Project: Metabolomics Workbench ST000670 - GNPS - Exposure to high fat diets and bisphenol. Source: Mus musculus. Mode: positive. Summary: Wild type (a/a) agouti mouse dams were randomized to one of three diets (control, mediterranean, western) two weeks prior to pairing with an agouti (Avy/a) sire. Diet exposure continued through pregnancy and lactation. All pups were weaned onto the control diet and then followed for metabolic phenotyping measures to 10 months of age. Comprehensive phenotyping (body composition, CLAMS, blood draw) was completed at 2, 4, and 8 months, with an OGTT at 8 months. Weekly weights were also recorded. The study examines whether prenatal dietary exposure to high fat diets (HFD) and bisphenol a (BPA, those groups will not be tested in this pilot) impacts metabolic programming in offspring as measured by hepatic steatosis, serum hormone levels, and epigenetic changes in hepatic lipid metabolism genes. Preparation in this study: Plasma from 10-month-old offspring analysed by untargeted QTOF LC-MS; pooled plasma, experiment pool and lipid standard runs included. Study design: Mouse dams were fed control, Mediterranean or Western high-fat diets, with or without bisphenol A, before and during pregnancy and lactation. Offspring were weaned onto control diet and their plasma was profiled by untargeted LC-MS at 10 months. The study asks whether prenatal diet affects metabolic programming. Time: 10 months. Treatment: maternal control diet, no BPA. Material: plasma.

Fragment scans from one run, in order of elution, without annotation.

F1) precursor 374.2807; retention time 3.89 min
149.0210  282
171.0365  55
177.0054  60
177.0410  112
195.0186  201
195.0374  35
195.0543  141
219.0582  501
219.0882  41
237.0213  26
237.0589  78
279.0710  47
279.0932  1000
279.1222  28
279.2847  56
374.2809  636

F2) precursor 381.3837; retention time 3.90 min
102.1278  6
172.9411  23
184.0719  14
195.0173  19
205.1916  15
208.9614  13
219.0557  20
265.2752  28
279.0951  36
280.0943  12
296.9920  30
297.0005  18
298.1509  12
319.3000  72
336.3266  90
336.3454  13
363.2333  20
364.3127  53
374.2459  13
374.2790  118
374.3046  20
381.3849  1000

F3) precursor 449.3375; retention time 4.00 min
59.0622  1000
59.0888  28
149.0232  209
167.0328  51
279.1567  72
391.2822  551
436.3431  594
449.3394  650

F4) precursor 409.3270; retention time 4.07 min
57.0732  32
71.0883  46
113.1308  22
149.0227  1000
150.0265  516
167.0333  184
168.0388  86
280.1620  103
312.3274  161
312.3661  21
381.3005  34
392.2879  409
398.3445  412
398.4054  23
409.3269  272

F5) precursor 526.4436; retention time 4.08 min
88.1121  783
184.0706  218
251.0405  283
307.1031  516
315.2984  143
327.2047  355
351.3239  452
363.1699  544
378.9571  208
392.2902  601
415.2860  509
419.2344  183
421.3364  220
429.2355  712
437.3412  224
439.2854  225
439.3427  524
475.2983  603
492.2926  495
492.3841  198
492.4013  1000
526.4492  348

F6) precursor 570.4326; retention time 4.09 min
133.0648  101
177.0902  982
371.2073  142
439.3653  39
526.3691  60
526.3895  26
526.4360  179
553.4263  21
570.4363  1000

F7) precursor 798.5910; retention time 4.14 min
149.0230  219
167.0333  70
261.1484  22
279.1587  90
391.2839  1000
798.5823  129

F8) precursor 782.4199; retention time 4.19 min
184.0723  84
256.2641  15
309.2285  8
326.3429  134
720.1689  6
779.8947  6
780.1335  7
782.4142  1000

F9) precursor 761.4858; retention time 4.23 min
179.1064  48
184.0728  61
219.1736  851
220.1770  19
391.2824  19
436.3404  25
525.4633  25
543.4766  61
561.4844  169
578.5138  71
614.1790  29
632.3270  20
688.4033  28
701.3988  97
701.5222  22
717.3526  25
744.4592  91
744.5710  24
761.4861  1000

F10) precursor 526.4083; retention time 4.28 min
133.0638  178
133.0846  39
177.0904  1000
185.0764  41
327.1801  189
526.4096  679

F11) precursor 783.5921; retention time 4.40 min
126.0216  49
184.0727  68
337.2521  72
355.2621  64
393.2996  35
413.2647  26
462.2667  303
480.2771  1000
498.2882  514
589.2827  24
619.2932  192
636.3246  23
748.5475  26
766.5649  306
783.5824  734

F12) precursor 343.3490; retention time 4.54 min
150.1342  34
163.0765  31
270.2776  38
305.3134  113
321.3163  143
323.3210  191
340.2366  34
340.3482  1000
343.3498  177
